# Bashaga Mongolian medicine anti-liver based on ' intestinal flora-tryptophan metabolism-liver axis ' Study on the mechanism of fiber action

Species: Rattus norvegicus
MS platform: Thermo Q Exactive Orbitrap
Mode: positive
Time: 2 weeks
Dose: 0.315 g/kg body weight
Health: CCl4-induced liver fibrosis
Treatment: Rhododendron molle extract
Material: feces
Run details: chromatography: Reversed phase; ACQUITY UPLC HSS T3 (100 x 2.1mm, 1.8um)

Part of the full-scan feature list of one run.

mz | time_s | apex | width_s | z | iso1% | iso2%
165.0911 | 217 | 1.5e6 | 21 | - | - | -
223.1692 | 217 | 1.4e6 | 15 | - | - | -
255.1591 | 217 | 1.3e6 | 19 | - | - | -
249.1122 | 217 | 1.2e6 | 17 | - | - | -
175.1483 | 217 | 1.1e6 | 17 | - | - | -
346.2588 | 217 | 1.0e6 | 15 | - | - | -
279.1590 | 217 | 9.8e5 | 51 | - | - | -
285.1696 | 217 | 9.5e5 | 6 | - | - | -
265.1435 | 217 | 9.4e5 | 34 | - | - | -
275.0549 | 217 | 8.7e5 | 8 | - | - | -
293.1856 | 217 | 8.2e5 | 19 | - | - | -
379.3057 | 217 | 8.1e5 | 8 | - | - | -
185.1326 | 217 | 7.5e5 | 30 | - | - | -
446.2941 | 217 | 7.3e5 | 6 | - | - | -
283.1540 | 217 | 6.8e5 | 23 | - | - | -
177.1639 | 217 | 5.7e5 | 23 | - | - | -
191.1431 | 217 | 5.3e5 | 42 | - | - | -
390.2851 | 217 | 5.1e5 | 8 | - | - | -
271.0965 | 217 | 4.3e5 | 15 | - | - | -
331.1541 | 217 | 4.1e5 | 8 | - | - | -
129.0701 | 217 | 3.9e5 | 29 | - | - | -
415.1394 | 217 | 2.8e5 | 29 | - | - | -
110.5222 | 219 | 1.2e6 | 27 | - | - | -
262.2377 | 221 | 2.3e6 | 8 | - | - | -
219.0652 | 221 | 2.0e6 | 12 | - | - | -
191.0816 | 221 | 1.8e6 | 8 | - | - | -
175.0755 | 221 | 1.6e6 | 12 | - | - | -
109.5220 | 221 | 3.3e5 | 49 | - | - | -
299.1277 | 224 | 2.3e6 | 19 | 1 | 20 | -
205.0861 | 224 | 1.5e6 | 15 | - | - | -
334.1649 | 224 | 1.4e6 | 8 | - | - | -
237.1485 | 224 | 1.4e6 | 55 | - | - | -
253.1434 | 224 | 1.3e6 | 29 | - | - | -
313.2373 | 224 | 1.2e6 | 13 | - | - | -
235.1329 | 224 | 1.1e6 | 40 | - | - | -
331.1177 | 224 | 1.1e6 | 19 | - | - | -
289.1799 | 224 | 1.0e6 | 19 | - | - | -
349.2586 | 224 | 1.0e6 | 10 | - | - | -
303.1703 | 224 | 9.6e5 | 15 | - | - | -
365.1958 | 224 | 9.0e5 | 15 | - | - | -
